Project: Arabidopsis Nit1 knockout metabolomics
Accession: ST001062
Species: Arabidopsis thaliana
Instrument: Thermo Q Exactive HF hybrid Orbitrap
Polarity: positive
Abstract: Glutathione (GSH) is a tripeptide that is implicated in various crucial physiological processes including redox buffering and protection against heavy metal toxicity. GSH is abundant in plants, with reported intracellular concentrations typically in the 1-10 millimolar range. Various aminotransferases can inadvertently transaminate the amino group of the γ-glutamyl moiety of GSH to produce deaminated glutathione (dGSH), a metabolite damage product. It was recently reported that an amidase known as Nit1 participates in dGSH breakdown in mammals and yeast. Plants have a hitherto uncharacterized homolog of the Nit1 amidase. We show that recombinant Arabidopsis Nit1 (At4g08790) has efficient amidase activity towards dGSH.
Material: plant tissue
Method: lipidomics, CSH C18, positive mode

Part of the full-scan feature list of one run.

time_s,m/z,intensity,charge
98,702.472,2.3e6,1
98,671.273,1.4e6,1
98,634.409,9.8e5,1
98,375.322,6.9e5,1
99,633.197,6.1e5,1
99,611.215,4.6e5,1
99,427.267,1.6e6,1
99,422.312,1.1e6,1
99,654.435,9.5e5,1
99,181.122,8.2e5,1
99,450.343,7.3e5,1
99,256.300,5.7e5,1
99,617.421,5.3e5,-
99,797.446,4.0e5,1
99,815.457,3.5e5,-
100,375.269,3.5e6,1
101,375.251,4.0e6,1
101,370.296,9.7e5,1
101,353.269,5.4e5,1
101,391.225,3.3e5,1
101,618.426,3.8e5,-
102,692.451,8.2e5,1
102,141.001,3.0e6,-
102,214.102,9.6e5,-
102,682.407,3.9e5,1
103,660.424,2.0e6,1
103,127.586,7.5e5,-
103,590.297,6.2e5,1
103,127.589,4.8e5,-
103,548.312,4.8e5,1
103,594.309,4.7e5,1
103,529.329,3.4e5,2
103,600.326,4.8e5,1
104,163.133,1.4e6,-
104,634.408,4.7e5,1
104,619.436,3.7e5,1
105,530.349,7.1e5,1
105,485.290,4.9e5,1
105,325.235,4.6e5,-
105,326.378,8.8e5,1
106,639.403,4.9e5,-
107,581.400,5.1e5,-
108,786.493,2.7e6,1
108,674.440,2.4e6,1
109,427.267,7.4e5,1
109,422.312,5.0e5,-
110,401.284,5.3e5,1
111,744.446,4.4e5,1
112,375.269,6.3e5,1
112,812.509,1.1e6,1
113,337.201,1.1e6,1
113,700.456,8.9e5,1
113,336.326,3.6e5,1
113,715.404,3.4e5,1
114,523.247,1.7e6,1
114,435.290,1.7e6,1
114,529.328,1.3e6,-
114,572.395,1.2e6,1
114,666.435,8.5e5,1
114,125.577,4.1e5,-
114,553.328,3.9e5,1
114,132.584,3.8e5,-
114,189.112,3.3e5,-
114,558.380,3.2e5,1
117,770.462,1.6e6,1
117,792.444,3.9e5,1
117,393.279,7.3e5,1
117,658.409,4.6e5,1
118,820.475,1.5e6,1
119,485.290,1.3e6,1
119,352.321,5.9e5,1
120,285.222,9.3e5,1
120,652.456,3.9e5,1
121,786.493,3.4e6,1
121,303.232,7.1e5,1
121,808.475,5.9e5,1
121,639.404,5.7e5,-
121,348.290,4.1e5,1
121,214.102,1.1e6,-
121,214.074,5.3e5,-
122,377.267,7.8e5,1
123,623.408,4.0e6,1
123,756.446,3.4e6,1
123,617.421,1.4e6,1
123,619.435,5.9e5,1
123,585.422,5.2e5,-
123,778.428,5.0e5,1
123,715.404,3.8e5,1
123,678.472,1.1e6,1
124,704.487,3.2e6,1
124,163.133,1.3e6,-
124,726.469,3.4e5,1
124,507.272,7.1e5,1
124,502.317,5.0e5,1
125,530.348,9.8e5,1
125,485.290,5.4e5,1
127,634.409,3.7e5,1
128,524.372,4.5e5,1
128,309.327,3.8e5,1
128,646.485,4.5e5,1
128,360.363,3.3e6,1
128,695.414,3.9e5,1
129,684.422,1.1e6,1
129,372.311,6.9e5,1
129,706.404,6.4e5,1
130,141.001,3.2e6,-
130,214.033,3.2e5,-
131,565.405,1.9e6,1
131,181.122,8.5e5,1
132,522.328,4.0e5,1
132,507.272,6.7e5,1
132,485.290,5.1e5,1
132,131.163,4.9e5,-
132,530.348,3.9e5,1
134,464.359,6.0e5,1
134,720.482,5.4e5,1
135,650.440,1.0e6,1
135,581.400,8.9e5,1
136,482.406,4.6e5,1
137,639.378,3.8e5,1
137,801.477,1.9e6,1
137,646.484,1.2e6,1
137,438.380,7.3e5,1
138,256.264,2.2e6,1
138,599.410,1.8e6,-
138,427.303,8.9e5,1
138,394.353,7.8e5,1
138,664.398,4.7e5,1
138,283.206,4.0e5,2
138,702.472,1.4e6,-
138,507.272,5.8e5,1
138,676.456,5.7e5,1
138,350.327,5.0e5,1
138,788.508,4.8e5,1
138,485.290,4.0e5,1
138,530.348,3.8e5,1
139,678.435,7.5e5,1
139,387.280,7.4e5,1
139,410.263,7.1e5,1
139,141.001,3.1e6,-
139,814.524,1.5e6,1
140,420.332,5.0e5,1
141,1064.346,4.7e5,-
141,703.475,5.4e5,-
142,312.363,1.6e6,1
142,163.133,1.5e6,-
142,646.484,7.5e5,-
143,563.266,9.8e5,1
143,639.379,4.5e5,1
144,599.410,2.9e6,-
144,617.421,1.6e6,1
144,424.264,1.5e6,1
144,799.461,1.3e6,-
144,283.206,7.8e5,2
144,923.617,7.7e5,2
144,150.353,5.9e5,-
144,681.367,5.0e5,1
144,150.357,3.9e5,-
144,360.347,3.6e5,-
144,1064.597,3.5e5,-
144,691.395,3.4e5,1
144,633.416,3.3e5,1
144,491.353,3.3e5,1
144,274.201,3.2e5,-
144,297.279,3.0e6,1
144,772.477,2.9e6,1
144,794.459,9.6e5,1
144,645.416,4.3e5,1
144,163.112,3.3e5,-
144,547.394,3.2e5,1
145,851.477,3.4e5,-
145,802.480,6.1e5,1
145,200.123,4.1e5,-
146,1064.095,5.2e5,-
146,1063.845,4.3e5,1
147,415.300,2.3e6,1
147,433.311,6.9e5,1
147,589.245,1.1e6,1
147,353.267,3.8e5,1
147,660.425,1.0e6,1
148,284.332,1.6e6,1
148,220.935,3.8e5,-
148,216.923,3.2e5,-
148,226.952,3.3e5,-
149,301.141,2.2e6,1
149,680.487,2.2e6,1
149,794.506,3.9e5,1
150,282.280,5.1e5,1
150,403.300,4.3e5,1
150,799.462,9.1e5,1
150,376.319,5.8e5,1
151,354.337,1.8e6,1
151,399.395,7.3e5,1
151,336.326,4.5e5,1
151,758.462,4.1e6,1
151,780.444,7.5e5,1
151,259.148,6.8e5,-
151,802.426,3.7e5,1
152,565.405,2.2e6,1
152,181.123,1.3e6,1
152,646.485,5.3e5,1
152,848.506,1.0e6,1
152,817.473,5.8e5,1
152,743.436,3.9e5,1
154,163.133,1.5e6,-
154,415.237,7.0e5,1
154,421.254,6.9e5,1
154,483.225,5.3e5,1
154,676.456,4.4e5,1
155,745.515,1.2e6,1
155,735.486,5.4e5,1
155,683.545,3.4e6,1
155,313.274,3.4e6,1
155,591.261,8.7e5,1
155,369.241,7.0e5,1
155,239.237,6.8e5,1
155,515.397,4.5e5,2
155,706.503,3.9e5,1
155,337.293,3.5e5,-
156,660.422,2.8e6,1
156,593.277,2.6e6,1
156,140.068,5.3e5,-
156,615.259,3.2e5,-
157,674.464,2.2e6,1
157,682.404,8.8e5,1
157,639.404,6.7e5,1
157,794.507,3.9e5,1
157,768.482,3.6e5,1
157,679.419,2.8e6,1
157,285.222,7.3e5,1
157,695.393,3.2e5,-
158,799.462,1.6e6,1
158,702.497,3.9e5,1
158,150.354,3.9e5,-
158,646.484,3.7e5,-
159,806.459,2.8e6,1
159,828.441,1.1e6,1
160,783.467,1.6e6,-
160,163.133,1.5e6,-
160,214.074,5.1e5,-
161,141.001,3.3e6,1
161,214.102,9.9e5,-
161,778.512,4.2e5,1
162,417.337,9.2e5,1
162,480.406,7.7e5,1
162,435.348,6.8e5,1
162,457.330,2.9e6,1
162,220.935,4.0e5,-
162,469.330,3.7e5,1
163,282.222,7.7e5,1
163,414.322,3.6e5,1
163,226.952,3.4e5,-
163,419.278,5.1e5,1
164,415.300,3.3e5,1
164,520.284,3.9e5,1
165,790.524,9.1e5,1
165,654.435,1.9e6,1
165,565.405,1.1e6,1
165,181.122,7.1e5,1
165,676.417,6.8e5,1
165,664.456,6.7e5,1
166,623.408,2.7e6,1
166,646.484,1.3e6,1
166,308.295,4.9e5,-
166,379.282,1.0e6,1
167,678.472,8.8e5,1
167,615.442,6.0e5,1
167,520.369,4.1e5,1
168,163.133,1.3e6,-
169,131.163,7.0e5,-
169,599.411,3.2e6,-
169,783.466,3.4e5,-
170,408.309,2.8e6,1
170,770.459,1.9e6,1
170,270.243,1.7e6,1
170,792.441,8.9e5,1
170,473.432,5.4e5,1
170,814.423,4.0e5,1
170,430.364,3.9e5,1
170,227.212,3.7e5,-
170,208.170,3.6e5,-
170,226.181,2.8e6,1
170,244.191,5.8e5,-
170,419.295,3.2e5,-
171,214.080,1.2e6,-
172,567.421,7.0e5,1
172,565.405,6.3e5,1
172,441.253,3.3e5,-
172,776.509,1.8e6,1
172,799.462,9.5e5,1
172,374.327,9.3e5,1
172,783.467,9.2e5,-
172,357.300,6.9e5,1
172,150.354,3.8e5,-
172,554.177,3.6e5,-
173,636.425,2.7e6,1
173,658.407,7.2e5,1
173,680.389,3.5e5,1
174,745.490,8.6e5,-
174,824.550,4.3e5,-
174,623.408,2.7e6,1
174,583.438,1.2e6,-
174,367.283,3.9e5,-
175,646.485,5.9e5,1
175,1071.640,2.3e6,1
175,1066.685,1.3e6,1
176,801.478,1.9e6,1
176,760.477,1.2e6,1
176,796.522,1.2e6,1
176,781.531,6.2e5,1
176,584.441,5.9e5,1
176,214.106,4.9e5,-
176,746.494,4.2e5,-
176,774.493,4.2e5,1
176,829.507,4.0e5,1
176,387.280,3.7e5,-
176,501.356,3.5e5,1
177,757.468,6.0e5,1
177,431.353,7.5e5,-
178,850.522,4.0e6,1
178,794.535,2.7e6,1
178,471.345,1.9e6,1
178,734.462,1.1e6,1
178,150.354,1.0e6,-
178,518.370,6.9e5,1
178,283.264,6.5e5,-
178,449.363,6.1e5,-
178,491.353,5.6e5,1
178,207.131,5.3e5,-
178,494.421,4.9e5,-
178,908.480,4.2e5,1
178,207.138,3.5e5,-
178,788.545,3.3e5,1
178,600.417,2.9e6,-
178,778.512,2.1e6,1
178,181.123,8.3e5,1
178,976.570,7.3e5,-
178,150.358,6.9e5,-
178,658.445,6.6e5,1
178,599.434,4.3e5,-
178,581.422,3.9e5,1
178,150.604,3.9e5,-
178,514.411,3.4e5,-
178,806.543,3.4e5,1
179,431.385,3.0e6,1
179,244.191,2.1e6,1
179,408.309,1.4e6,1
179,226.181,1.3e6,1
179,270.243,9.1e5,-
179,827.493,4.2e5,-
179,473.433,3.7e5,-
179,393.280,4.0e5,1
179,214.102,1.1e6,-
179,310.311,3.8e5,-
179,455.335,3.5e5,-
180,362.327,3.8e6,1
180,327.290,1.1e6,1
180,810.530,1.1e6,1
180,970.612,5.4e5,1
180,1161.332,4.6e5,3
180,611.468,4.5e5,-
180,801.478,2.0e6,-
180,975.566,1.2e6,-
180,711.576,1.1e6,-
180,796.520,9.1e5,1
180,575.266,8.4e5,-
180,435.270,8.4e5,1
180,986.607,4.8e5,1
180,597.248,4.3e5,1
180,497.241,3.3e5,-
181,555.315,2.0e6,1
181,599.410,1.8e6,-
181,792.519,1.4e6,1
181,991.562,7.6e5,1
181,429.253,5.3e5,1
181,829.506,4.7e5,1
181,371.241,4.2e5,-
181,550.360,2.5e6,1
181,845.504,9.5e5,1
181,799.466,3.6e5,-
181,544.364,3.3e5,1
182,840.548,3.8e5,-
182,815.493,3.6e5,-
182,830.457,1.7e6,1
182,778.511,1.4e6,1
182,196.620,5.4e5,-
182,736.478,3.4e5,-
182,196.625,3.2e5,-
183,973.551,1.3e6,1
183,968.597,4.0e5,1
183,146.064,3.6e5,-
183,748.477,6.4e5,1
183,745.490,4.1e5,-
183,814.559,4.0e5,1
184,1059.594,1.8e6,-
184,848.278,1.1e6,-
184,350.255,7.8e5,-
184,848.480,7.7e5,-
184,363.269,7.0e5,-
184,848.079,6.6e5,-
